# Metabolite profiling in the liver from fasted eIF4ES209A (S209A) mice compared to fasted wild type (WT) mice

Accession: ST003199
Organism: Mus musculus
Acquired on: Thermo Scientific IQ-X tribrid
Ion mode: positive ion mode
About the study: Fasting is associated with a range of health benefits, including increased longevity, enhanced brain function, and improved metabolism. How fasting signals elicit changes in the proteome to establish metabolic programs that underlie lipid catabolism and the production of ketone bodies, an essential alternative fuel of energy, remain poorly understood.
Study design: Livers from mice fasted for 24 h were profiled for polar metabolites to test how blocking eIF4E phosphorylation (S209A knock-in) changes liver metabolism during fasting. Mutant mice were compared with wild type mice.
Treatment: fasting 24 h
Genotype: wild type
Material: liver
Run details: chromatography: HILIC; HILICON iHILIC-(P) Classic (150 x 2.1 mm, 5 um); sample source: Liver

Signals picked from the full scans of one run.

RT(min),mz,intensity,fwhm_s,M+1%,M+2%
7.31,156.077,2.5e7,7,6,-
7.31,288.075,6.6e6,10,10,4
7.31,270.065,5.8e6,10,9,4
7.31,457.169,4.0e6,6,22,7
7.31,198.124,2.5e6,7,10,-
7.31,517.164,1.8e6,6,14,5
7.31,233.113,1.8e6,6,-,-
7.31,441.156,1.5e6,7,24,-
7.31,170.058,1.1e6,6,-,-
7.31,441.184,8.5e5,6,-,-
7.31,147.077,8.3e5,9,-,-
7.31,244.075,8.2e5,6,-,-
7.31,261.102,7.1e5,6,-,-
7.31,215.070,6.4e5,6,-,-
7.31,377.123,6.1e5,6,-,-
7.34,230.096,1.3e8,9,9,4
7.34,90.055,3.3e7,9,3,-
7.34,459.185,5.9e6,6,21,9
7.34,186.106,4.3e6,10,9,-
7.34,132.071,1.2e6,6,-,-
7.34,229.088,1.1e6,7,17,-
7.34,252.078,1.1e6,6,-,-
7.34,231.094,9.6e5,10,-,-
7.34,245.107,6.7e5,9,-,-
7.34,272.080,5.7e5,9,-,-
7.36,361.166,4.9e6,9,12,3
7.39,263.146,1.1e6,7,9,-
7.39,248.113,6.5e5,12,-,-
7.41,132.077,1.6e8,13,0,-
7.41,133.080,7.6e6,12,10,-
7.41,487.199,2.9e6,9,21,5
7.41,389.180,2.6e6,9,13,-
7.41,515.213,1.9e6,7,20,-
7.41,133.074,1.7e6,13,4,-
7.41,280.092,5.7e5,10,-,-
7.44,258.110,1.3e8,13,9,1
7.44,104.107,2.3e6,12,5,-
7.46,132.080,2.4e6,7,8,32
7.46,132.083,9.2e5,9,-,-
7.46,238.092,6.8e5,9,-,-
